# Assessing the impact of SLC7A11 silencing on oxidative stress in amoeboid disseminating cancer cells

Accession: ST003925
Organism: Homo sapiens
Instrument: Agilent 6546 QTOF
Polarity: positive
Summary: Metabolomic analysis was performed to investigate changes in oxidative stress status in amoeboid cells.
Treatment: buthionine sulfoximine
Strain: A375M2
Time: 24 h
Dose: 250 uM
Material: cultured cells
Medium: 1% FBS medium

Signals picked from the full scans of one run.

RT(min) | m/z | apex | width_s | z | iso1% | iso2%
17.58 | 429.186 | 6.2e3 | 40 | - | - | -
17.60 | 371.274 | 6.8e3 | 17 | - | - | -
17.62 | 468.305 | 8.1e3 | 7 | - | - | -
17.62 | 191.142 | 7.3e3 | 9 | - | - | -
17.62 | 471.218 | 6.5e3 | 17 | 1 | 37 | -
17.62 | 490.287 | 5.8e3 | 7 | 1 | 49 | -
17.63 | 321.129 | 4.2e4 | 5 | 1 | 17 | -
17.63 | 417.141 | 1.3e4 | 5 | 1 | 28 | -
17.63 | 330.946 | 1.0e4 | 6 | - | - | -
17.63 | 332.944 | 6.8e3 | 7 | - | - | -
17.65 | 409.181 | 8.3e3 | 10 | 1 | 24 | -
17.65 | 963.499 | 6.3e3 | 5 | 1 | 62 | -
17.67 | 351.176 | 8.4e3 | 7 | - | - | -
17.67 | 493.244 | 7.9e3 | 6 | 2 | 74 | -
17.68 | 305.282 | 1.1e4 | 35 | - | - | -
17.68 | 194.116 | 7.5e3 | 7 | - | - | -
17.68 | 491.128 | 7.3e3 | 6 | - | - | -
17.70 | 919.473 | 3.1e4 | 5 | 1 | 53 | 17
17.70 | 471.230 | 1.4e4 | 5 | 2 | 56 | -
17.70 | 335.217 | 7.7e3 | 13 | - | - | -
17.72 | 555.388 | 1.2e4 | 12 | - | - | -
17.72 | 121.976 | 6.2e3 | 79 | - | - | -
17.72 | 632.454 | 5.8e3 | 6 | 1 | 56 | -
17.73 | 307.074 | 9.8e3 | 5 | 1 | 25 | -
17.73 | 285.092 | 9.6e3 | 6 | - | - | -
17.73 | 449.147 | 5.8e3 | 5 | - | - | -
17.75 | 103.955 | 3.5e4 | 298 | - | - | -
17.75 | 437.191 | 1.8e4 | 6 | 1 | 29 | 18
17.75 | 555.378 | 9.2e3 | 24 | - | - | -
17.75 | 588.428 | 8.0e3 | 6 | 1 | 44 | -
17.75 | 647.387 | 6.1e3 | 6 | 1 | 44 | -
17.77 | 235.131 | 3.9e4 | 6 | 1 | 16 | -
17.77 | 273.087 | 1.5e4 | 7 | 1 | 16 | -
17.77 | 377.164 | 1.3e4 | 6 | - | - | -
17.77 | 771.516 | 8.1e3 | 7 | 1 | 57 | -
17.77 | 415.120 | 6.6e3 | 6 | - | - | -
17.77 | 427.169 | 6.0e3 | 16 | - | - | -
17.77 | 593.384 | 5.9e3 | 4 | - | - | -
17.78 | 426.355 | 1.7e4 | 5 | 1 | 36 | -
17.78 | 318.313 | 1.7e4 | 5 | 1 | 30 | -
17.78 | 411.196 | 1.6e4 | 17 | 1 | 26 | -
17.78 | 646.434 | 5.9e3 | 6 | - | - | -
17.80 | 371.144 | 7.8e3 | 6 | - | - | -
17.80 | 307.222 | 6.4e3 | 9 | 1 | 28 | -
17.82 | 544.402 | 9.7e3 | 5 | 1 | 29 | -
17.82 | 602.407 | 7.7e3 | 5 | 1 | 39 | -
17.85 | 500.377 | 1.2e4 | 5 | 1 | 36 | -
17.85 | 451.190 | 1.0e4 | 6 | - | - | -
17.85 | 505.329 | 6.4e3 | 8 | - | - | -
17.87 | 423.196 | 1.2e4 | 6 | 1 | 23 | -
17.87 | 249.108 | 9.5e3 | 6 | - | - | -
17.87 | 505.333 | 8.9e3 | 4 | - | - | -
17.87 | 1023.364 | 6.4e3 | 32 | - | - | -
17.88 | 315.155 | 3.5e4 | 6 | 1 | 20 | -
17.88 | 539.207 | 3.5e4 | 5 | 1 | 23 | -
17.88 | 331.129 | 2.0e4 | 6 | 1 | 19 | -
17.88 | 555.180 | 1.2e4 | 6 | - | - | -
17.88 | 534.251 | 6.1e3 | 5 | - | - | -
17.90 | 288.251 | 1.8e4 | 7 | 1 | 17 | -
17.90 | 461.306 | 1.1e4 | 5 | 1 | 32 | -
17.90 | 456.350 | 1.0e4 | 6 | 1 | 31 | -
17.90 | 342.371 | 9.7e3 | 7 | - | - | -
17.90 | 265.178 | 9.1e3 | 6 | - | - | -
17.90 | 824.636 | 8.4e3 | 7 | 1 | 54 | -
17.92 | 700.507 | 1.5e4 | 7 | 1 | 46 | -
17.92 | 475.288 | 6.0e3 | 5 | - | - | -
17.93 | 407.165 | 1.5e4 | 5 | - | - | -
17.93 | 475.283 | 5.8e3 | 6 | - | - | -
17.95 | 417.280 | 1.3e4 | 6 | 1 | 16 | -
17.95 | 412.324 | 7.8e3 | 6 | - | - | -
17.97 | 371.275 | 7.3e3 | 11 | - | - | -
17.97 | 363.139 | 6.3e3 | 4 | - | - | -
17.97 | 431.257 | 5.8e3 | 8 | - | - | -
17.98 | 373.253 | 1.3e4 | 6 | - | - | -
17.98 | 285.202 | 1.0e4 | 6 | - | - | -
17.98 | 329.228 | 8.4e3 | 7 | - | - | -
18.03 | 453.165 | 1.2e4 | 6 | - | - | -
18.03 | 507.217 | 8.1e3 | 9 | 1 | 36 | -
18.05 | 437.191 | 1.6e4 | 6 | 1 | 35 | -
18.05 | 555.379 | 1.2e4 | 5 | - | - | -
18.05 | 353.207 | 6.1e3 | 7 | - | - | -
18.07 | 337.233 | 2.6e4 | 7 | 1 | 26 | -
18.07 | 369.258 | 7.4e3 | 7 | - | - | -
18.08 | 493.245 | 1.6e4 | 6 | 2 | 67 | -
18.08 | 457.151 | 7.1e3 | 5 | - | - | -
18.10 | 963.499 | 1.7e4 | 5 | 1 | 68 | 22
18.12 | 300.288 | 9.1e3 | 8 | - | - | -
18.13 | 325.233 | 5.8e3 | 10 | - | - | -
18.15 | 381.259 | 2.9e4 | 8 | 1 | 24 | -
18.15 | 525.228 | 2.6e4 | 12 | 1 | 27 | -
18.15 | 471.231 | 2.0e4 | 6 | 2 | 66 | -
18.15 | 105.953 | 1.9e4 | 266 | - | - | -
18.15 | 539.243 | 1.1e4 | 8 | 1 | 49 | -
18.15 | 249.181 | 1.1e4 | 7 | - | - | -
18.15 | 425.285 | 7.8e3 | 15 | 1 | 34 | -
18.15 | 935.446 | 6.3e3 | 5 | - | - | -
18.17 | 373.365 | 6.1e3 | 23 | - | - | -
18.18 | 520.249 | 1.7e4 | 6 | 1 | 32 | -
18.20 | 448.251 | 1.8e4 | 15 | 1 | 26 | -
18.20 | 516.302 | 6.6e3 | 8 | - | - | -
18.20 | 113.059 | 6.1e3 | 19 | - | - | -
18.22 | 451.170 | 3.3e4 | 6 | 1 | 33 | 17
18.22 | 413.215 | 1.0e4 | 6 | - | - | -
18.22 | 494.321 | 8.6e3 | 7 | 1 | 31 | -
18.22 | 268.298 | 8.2e3 | 5 | - | - | -
18.22 | 788.486 | 6.0e3 | 8 | - | - | -
18.25 | 495.217 | 2.7e4 | 6 | 1 | 24 | 8
18.25 | 319.129 | 1.6e4 | 6 | - | - | -
18.25 | 312.361 | 8.2e3 | 4 | - | - | -
18.25 | 854.024 | 6.0e3 | 8 | - | - | -
18.27 | 357.144 | 8.0e3 | 6 | - | - | -
18.27 | 431.236 | 6.9e3 | 33 | - | - | -
18.27 | 832.511 | 6.6e3 | 4 | - | - | -
18.27 | 702.397 | 6.2e3 | 9 | - | - | -
18.28 | 601.250 | 3.1e4 | 5 | 1 | 34 | -
18.28 | 744.462 | 7.8e3 | 8 | - | - | -
18.28 | 746.937 | 6.5e3 | 9 | - | - | -
18.30 | 343.001 | 8.1e3 | 7 | - | - | -
18.30 | 878.507 | 5.8e3 | 30 | - | - | -
18.32 | 337.102 | 3.7e4 | 6 | 1 | 20 | -
18.32 | 327.006 | 2.5e4 | 7 | 1 | 14 | 53
18.33 | 355.084 | 8.2e3 | 5 | - | - | -
18.33 | 853.512 | 7.3e3 | 5 | - | - | -
18.33 | 282.277 | 6.8e3 | 28 | - | - | -
18.33 | 149.059 | 6.3e3 | 5 | - | - | -
18.33 | 523.213 | 6.3e3 | 6 | - | - | -
18.35 | 839.283 | 2.9e4 | 6 | 1 | 46 | 25
18.35 | 167.069 | 1.6e4 | 8 | - | - | -
18.35 | 119.085 | 1.2e4 | 6 | - | - | -
18.35 | 524.271 | 9.4e3 | 6 | - | - | -
18.35 | 502.289 | 9.0e3 | 7 | - | - | -
18.35 | 121.027 | 8.2e3 | 12 | - | - | -
18.35 | 729.384 | 7.8e3 | 5 | - | - | -
18.37 | 323.157 | 2.0e4 | 6 | - | - | -
18.37 | 446.235 | 6.6e3 | 9 | - | - | -
18.40 | 363.212 | 1.1e4 | 10 | 1 | 29 | -
18.40 | 599.234 | 9.0e3 | 5 | - | - | -
18.40 | 431.238 | 7.7e3 | 42 | - | - | -
18.40 | 876.536 | 6.4e3 | 17 | - | - | -
18.42 | 415.270 | 1.6e4 | 61 | - | - | -
18.43 | 804.542 | 2.2e4 | 56 | - | - | -
18.43 | 430.241 | 1.8e4 | 58 | - | - | -
18.43 | 407.165 | 1.5e4 | 6 | - | - | -
18.43 | 205.157 | 1.2e4 | 9 | - | - | -
18.43 | 834.480 | 9.1e3 | 17 | 1 | 64 | -
18.43 | 673.205 | 7.7e3 | 4 | - | - | -
18.43 | 873.550 | 6.1e3 | 33 | 2 | 99 | -
18.43 | 786.499 | 6.0e3 | 12 | - | - | -
18.43 | 879.000 | 5.8e3 | 21 | - | - | -
18.45 | 301.139 | 8.8e3 | 56 | - | - | -
18.47 | 928.670 | 2.8e4 | 61 | - | - | -
18.47 | 526.289 | 1.1e4 | 5 | 1 | 39 | -
18.47 | 548.270 | 6.0e3 | 6 | - | - | -
18.48 | 312.361 | 3.1e4 | 5 | 1 | 19 | -
18.48 | 372.363 | 2.1e4 | 48 | - | - | -
18.48 | 555.367 | 1.5e4 | 29 | - | - | -
18.48 | 854.017 | 1.2e4 | 25 | 2 | 91 | -
18.48 | 851.539 | 1.0e4 | 29 | 1 | 38 | -
18.48 | 805.546 | 8.7e3 | 50 | - | - | -
18.48 | 367.188 | 6.5e3 | 6 | - | - | -
18.48 | 423.196 | 6.1e3 | 9 | - | - | -
18.48 | 315.155 | 6.0e3 | 6 | - | - | -
18.50 | 365.191 | 1.3e4 | 6 | - | - | -
18.50 | 766.972 | 1.2e4 | 6 | - | - | -
18.50 | 389.170 | 1.1e4 | 5 | - | - | -
18.50 | 943.659 | 1.1e4 | 64 | - | - | -
18.50 | 856.995 | 7.0e3 | 23 | 2 | 71 | -
18.50 | 606.360 | 6.4e3 | 17 | - | - | -
18.52 | 876.029 | 8.7e3 | 17 | 2 | 83 | -
18.52 | 436.340 | 7.1e3 | 40 | - | - | -
18.53 | 809.991 | 2.4e4 | 29 | 1 | 42 | -
18.53 | 878.514 | 6.2e3 | 6 | - | - | -
18.55 | 309.276 | 2.4e4 | 5 | - | - | -
18.55 | 832.505 | 1.4e4 | 28 | 1 | 28 | 36
18.55 | 834.482 | 1.2e4 | 28 | - | - | -
18.55 | 856.495 | 8.1e3 | 29 | 1 | 66 | -
18.55 | 697.953 | 7.9e3 | 5 | - | - | -
18.55 | 444.795 | 7.2e3 | 5 | 2 | 55 | -
18.55 | 855.020 | 6.3e3 | 26 | - | - | -
18.55 | 604.707 | 6.1e3 | 18 | 3 | 77 | -
18.55 | 590.365 | 6.0e3 | 38 | 3 | 56 | -
18.57 | 788.480 | 2.5e4 | 30 | - | - | -
18.57 | 812.469 | 1.7e4 | 28 | 2 | 79 | -
18.57 | 381.180 | 1.3e4 | 4 | - | - | -
18.57 | 372.345 | 1.1e4 | 6 | - | - | -
18.57 | 830.028 | 1.1e4 | 31 | - | - | -
18.57 | 852.041 | 8.6e3 | 27 | 2 | 53 | -
18.57 | 866.599 | 7.2e3 | 6 | - | - | -
18.57 | 209.152 | 6.7e3 | 7 | - | - | -
18.57 | 442.314 | 6.2e3 | 6 | - | - | -
18.58 | 803.538 | 4.1e4 | 47 | - | - | -
18.58 | 397.158 | 5.8e3 | 6 | - | - | -
18.60 | 575.356 | 7.7e3 | 24 | - | - | -
18.60 | 876.030 | 6.0e3 | 12 | 1 | 62 | -
18.60 | 578.659 | 5.9e3 | 35 | - | - | -
18.62 | 829.526 | 1.5e4 | 27 | - | - | -
18.62 | 766.968 | 1.4e4 | 28 | - | - | -
18.62 | 680.896 | 1.2e4 | 11 | - | - | -
18.62 | 834.983 | 1.2e4 | 26 | - | - | -
18.62 | 769.445 | 1.1e4 | 28 | - | - | -
